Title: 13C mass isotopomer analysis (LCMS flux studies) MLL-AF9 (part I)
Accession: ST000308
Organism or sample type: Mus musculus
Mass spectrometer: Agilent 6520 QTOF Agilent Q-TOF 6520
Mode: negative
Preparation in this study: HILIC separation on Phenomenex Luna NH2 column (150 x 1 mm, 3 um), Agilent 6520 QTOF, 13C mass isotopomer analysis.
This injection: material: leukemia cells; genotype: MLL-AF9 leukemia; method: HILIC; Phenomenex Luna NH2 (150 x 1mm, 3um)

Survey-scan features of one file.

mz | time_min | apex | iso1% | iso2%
409.266 | 1.89 | 1.8e4 | 25 | 27
687.576 | 1.89 | 6.4e3 | 50 | -
283.263 | 1.94 | 6.7e5 | 19 | 2
700.527 | 1.94 | 6.8e4 | 42 | -
726.543 | 1.94 | 2.8e4 | 50 | 20
750.543 | 1.96 | 9.6e4 | 48 | 16
715.607 | 1.96 | 2.7e4 | 46 | 15
742.538 | 1.96 | 1.9e4 | 50 | 19
768.553 | 1.96 | 1.0e4 | 55 | -
776.561 | 1.96 | 6.6e3 | 50 | -
564.343 | 1.97 | 2.0e4 | 38 | 10
417.320 | 1.99 | 6.2e6 | 25 | 4
59.014 | 1.99 | 8.5e5 | 2 | -
846.626 | 1.99 | 2.2e4 | 62 | 33
820.609 | 1.99 | 8.6e3 | - | -
435.288 | 1.99 | 6.2e3 | - | -
675.520 | 1.99 | 5.9e3 | - | -
426.356 | 2.01 | 2.0e4 | - | -
551.342 | 2.01 | 1.1e4 | 52 | 28
625.502 | 2.01 | 8.3e3 | - | -
445.352 | 2.02 | 8.0e4 | 29 | 6
601.461 | 2.02 | 1.3e4 | - | -
311.294 | 2.02 | 6.7e3 | 24 | -
427.353 | 2.02 | 6.5e3 | - | -
602.526 | 2.04 | 3.7e4 | 42 | 46
822.584 | 2.06 | 2.1e4 | 48 | 47
651.514 | 2.06 | 1.5e4 | 45 | -
682.586 | 2.06 | 1.0e4 | 55 | 53
796.564 | 2.06 | 6.1e3 | 52 | 53
403.306 | 2.07 | 6.6e4 | 36 | -
612.365 | 2.07 | 9.3e3 | 55 | 20
642.572 | 2.07 | 7.3e3 | 43 | -
134.893 | 2.09 | 1.3e4 | - | -
365.245 | 2.11 | 9.8e4 | 21 | 36
627.476 | 2.11 | 3.7e4 | 46 | 48
393.276 | 2.12 | 3.8e6 | 23 | 35
402.313 | 2.12 | 1.9e4 | - | -
842.628 | 2.12 | 1.3e4 | 56 | 52
705.549 | 2.12 | 7.3e3 | - | -
405.305 | 2.12 | 7.2e3 | - | -
